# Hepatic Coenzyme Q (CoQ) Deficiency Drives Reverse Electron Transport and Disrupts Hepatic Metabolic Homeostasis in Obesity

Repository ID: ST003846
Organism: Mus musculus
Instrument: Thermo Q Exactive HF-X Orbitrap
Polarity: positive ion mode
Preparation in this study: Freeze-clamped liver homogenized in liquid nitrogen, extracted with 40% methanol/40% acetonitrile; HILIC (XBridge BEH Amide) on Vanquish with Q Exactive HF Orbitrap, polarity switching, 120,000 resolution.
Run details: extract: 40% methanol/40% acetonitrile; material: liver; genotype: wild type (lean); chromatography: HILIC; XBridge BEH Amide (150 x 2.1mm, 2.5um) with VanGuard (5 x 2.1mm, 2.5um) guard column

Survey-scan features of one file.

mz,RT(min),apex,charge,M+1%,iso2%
263.056,5.55,1.9e4,-,-,-
457.161,5.55,1.8e4,-,-,-
140.991,5.55,1.7e4,-,-,-
330.137,5.55,1.7e4,-,-,-
255.075,5.55,1.7e4,-,-,-
483.064,5.55,1.6e4,-,-,-
134.097,5.55,1.5e4,-,-,-
125.016,5.55,1.5e4,-,-,-
503.066,5.55,1.5e4,-,-,-
225.208,5.57,7.7e4,-,-,-
265.116,5.57,7.1e4,-,-,-
143.082,5.57,7.0e4,-,-,-
152.071,5.57,6.5e4,-,-,-
383.024,5.57,5.5e4,-,-,-
165.064,5.57,4.7e4,-,-,-
459.010,5.57,3.2e4,-,-,-
135.003,5.57,2.6e4,-,-,-
196.181,5.57,2.1e4,-,-,-
205.170,5.57,1.9e4,-,-,-
101.116,5.57,1.7e4,-,-,-
100.076,5.57,1.6e4,-,-,-
202.961,5.59,8.8e4,-,-,-
252.940,5.59,6.3e4,-,-,-
111.092,5.59,6.0e4,-,-,-
237.911,5.59,5.3e4,-,-,-
263.074,5.59,3.5e4,-,-,-
302.024,5.59,2.7e4,-,-,-
242.953,5.59,2.5e4,-,-,-
210.074,5.59,1.9e4,-,-,-
189.074,5.59,1.8e4,-,-,-
242.054,5.59,1.8e4,-,-,-
70.066,5.61,1.8e5,-,-,-
155.043,5.61,1.1e5,-,-,-
199.999,5.61,1.1e5,-,-,-
257.100,5.61,3.3e4,-,-,-
174.113,5.61,3.2e4,-,-,-
210.899,5.61,3.0e4,-,-,-
288.916,5.61,3.0e4,-,-,-
231.084,5.61,2.9e4,-,-,-
324.846,5.61,2.4e4,-,-,-
196.145,5.61,2.3e4,-,-,-
226.116,5.61,2.1e4,-,-,-
180.102,5.61,2.0e4,-,-,-
179.126,5.61,1.9e4,-,-,-
158.165,5.61,1.9e4,-,-,-
144.950,5.61,1.8e4,-,-,-
356.063,5.61,1.7e4,-,-,-
217.047,5.61,1.5e4,-,-,-
214.039,5.63,2.1e5,-,-,-
236.021,5.63,9.3e4,-,-,-
318.024,5.63,7.7e4,-,-,-
106.087,5.63,7.6e4,-,-,-
164.128,5.63,4.9e4,-,-,-
222.113,5.63,4.3e4,-,-,-
170.129,5.63,3.8e4,-,-,-
164.967,5.63,3.0e4,-,-,-
242.038,5.63,2.9e4,-,-,-
117.068,5.63,2.3e4,-,-,-
187.945,5.63,1.7e4,-,-,-
346.964,5.63,1.7e4,-,-,-
177.007,5.65,2.0e5,-,-,-
154.134,5.65,2.8e4,-,-,-
254.031,5.65,2.2e4,-,-,-
180.150,5.65,1.9e4,-,-,-
142.123,5.65,1.7e4,-,-,-
141.984,5.65,1.6e4,-,-,-
159.016,5.67,7.1e4,-,-,-
521.106,5.67,6.3e4,-,-,-
105.996,5.67,3.5e4,-,-,-
263.977,5.67,3.3e4,-,-,-
96.081,5.67,2.3e4,-,-,-
144.033,5.67,1.5e4,-,-,-
274.060,5.70,1.1e5,-,-,-
288.149,5.70,1.0e5,-,-,-
129.103,5.70,9.7e4,-,-,-
199.039,5.70,8.5e4,-,-,-
255.981,5.70,6.5e4,-,-,-
113.108,5.70,6.0e4,-,-,-
350.046,5.70,5.4e4,-,-,-
268.043,5.70,5.3e4,-,-,-
241.050,5.70,5.1e4,-,-,-
362.929,5.70,4.9e4,-,-,-
127.033,5.70,3.7e4,-,-,-
162.006,5.70,3.7e4,-,-,-
292.017,5.70,3.6e4,-,-,-
296.042,5.70,3.4e4,-,-,-
89.080,5.70,1.5e4,-,-,-
218.034,5.73,1.7e5,-,-,-
127.050,5.73,7.2e4,-,-,-
134.118,5.73,3.3e4,-,-,-
195.018,5.73,3.1e4,-,-,-
247.004,5.73,2.9e4,-,-,-
444.932,5.73,2.6e4,-,-,-
156.979,5.73,2.4e4,-,-,-
182.026,5.73,2.4e4,-,-,-
222.055,5.73,2.1e4,-,-,-
374.007,5.73,2.0e4,-,-,-
300.126,5.73,1.8e4,-,-,-
298.936,5.73,1.7e4,-,-,-
322.914,5.73,1.6e4,-,-,-
264.986,5.73,1.5e4,-,-,-
137.984,5.73,1.5e4,-,-,-
268.998,5.75,1.1e5,-,-,-
179.995,5.75,4.8e4,-,-,-
226.988,5.75,4.6e4,-,-,-
426.988,5.75,4.4e4,-,-,-
213.970,5.75,3.1e4,-,-,-
502.974,5.75,2.2e4,-,-,-
178.961,5.75,1.6e4,-,-,-
80.989,5.75,1.5e4,-,-,-
138.968,5.77,1.7e5,1,11,8
137.108,5.77,1.6e5,1,10,-
244.932,5.77,1.2e5,-,-,-
204.940,5.77,1.2e5,-,-,-
116.986,5.77,9.9e4,-,-,-
142.035,5.77,9.8e4,-,-,-
202.922,5.77,9.7e4,-,-,-
296.957,5.77,8.9e4,-,-,-
120.081,5.77,6.2e4,-,-,-
162.929,5.77,6.0e4,-,-,-
268.893,5.77,5.8e4,-,-,-
310.904,5.77,4.9e4,-,-,-
96.958,5.77,4.8e4,-,-,-
326.935,5.77,4.0e4,-,-,-
338.945,5.77,3.0e4,-,-,-
344.880,5.77,2.8e4,-,-,-
462.959,5.77,2.7e4,-,-,-
281.952,5.77,2.3e4,-,-,-
177.981,5.77,2.2e4,-,-,-
280.926,5.77,2.1e4,-,-,-
384.977,5.77,1.9e4,-,-,-
345.988,5.77,1.8e4,-,-,-
321.952,5.77,1.8e4,-,-,-
339.963,5.77,1.7e4,-,-,-
215.126,5.77,1.7e4,-,-,-
410.105,5.77,1.6e4,-,-,-
308.886,5.77,1.6e4,-,-,-
130.933,5.77,1.6e4,-,-,-
292.960,5.77,1.6e4,-,-,-
222.967,5.77,1.5e4,-,-,-
233.915,5.80,2.0e5,-,-,-
235.913,5.80,1.9e5,-,-,-
186.009,5.80,1.5e5,-,-,-
302.974,5.80,1.5e5,-,-,-
245.161,5.80,9.9e4,-,-,-
188.007,5.80,7.5e4,-,-,-
168.946,5.80,6.5e4,-,-,-
176.023,5.80,5.7e4,-,-,-
380.956,5.80,5.6e4,-,-,-
131.962,5.80,5.5e4,-,-,-
162.969,5.80,5.2e4,-,-,-
320.918,5.80,4.5e4,-,-,-
378.960,5.80,4.5e4,-,-,-
140.997,5.80,4.3e4,-,-,-
304.970,5.80,4.3e4,-,-,-
176.983,5.80,4.1e4,-,-,-
172.944,5.80,3.1e4,-,-,-
386.890,5.80,3.1e4,-,-,-
278.908,5.80,2.8e4,-,-,-
402.921,5.80,2.5e4,-,-,-
176.128,5.80,2.2e4,-,-,-
460.963,5.80,2.2e4,-,-,-
223.008,5.80,2.0e4,-,-,-
145.979,5.80,1.9e4,-,-,-
374.858,5.80,1.8e4,-,-,-
123.092,5.80,1.8e4,-,-,-
214.112,5.80,1.8e4,-,-,-
123.965,5.82,1.6e5,-,-,-
162.009,5.82,8.7e4,-,-,-
175.985,5.82,5.4e4,-,-,-
166.086,5.82,4.6e4,-,-,-
185.959,5.82,2.1e4,-,-,-
267.089,5.85,1.8e5,-,-,-
78.956,5.85,1.7e5,-,-,-
201.117,5.85,1.1e5,-,-,-
228.080,5.85,8.7e4,-,-,-
222.046,5.87,1.5e5,-,-,-
352.892,5.87,1.1e5,-,-,-
305.045,5.87,8.0e4,-,-,-
237.979,5.87,5.0e4,-,-,-
279.109,5.87,4.7e4,-,-,-
323.135,5.87,3.3e4,-,-,-
179.983,5.90,6.1e4,-,-,-
313.900,5.90,4.4e4,-,-,-
112.896,5.90,3.0e4,-,-,-
237.136,5.90,1.7e4,-,-,-
317.915,5.90,1.5e4,-,-,-
472.804,5.92,1.9e5,-,-,-
486.838,5.92,1.8e5,-,-,-
584.815,5.92,1.7e5,-,-,-
194.905,5.92,1.4e5,-,-,-
434.867,5.92,1.3e5,-,-,-
570.781,5.92,1.3e5,-,-,-
806.806,5.92,1.3e5,-,-,-
710.827,5.92,1.2e5,-,-,-
274.852,5.92,1.2e5,-,-,-
552.810,5.92,1.2e5,-,-,-
686.838,5.92,1.1e5,-,-,-
180.872,5.92,1.1e5,-,-,-
650.787,5.92,1.1e5,-,-,-
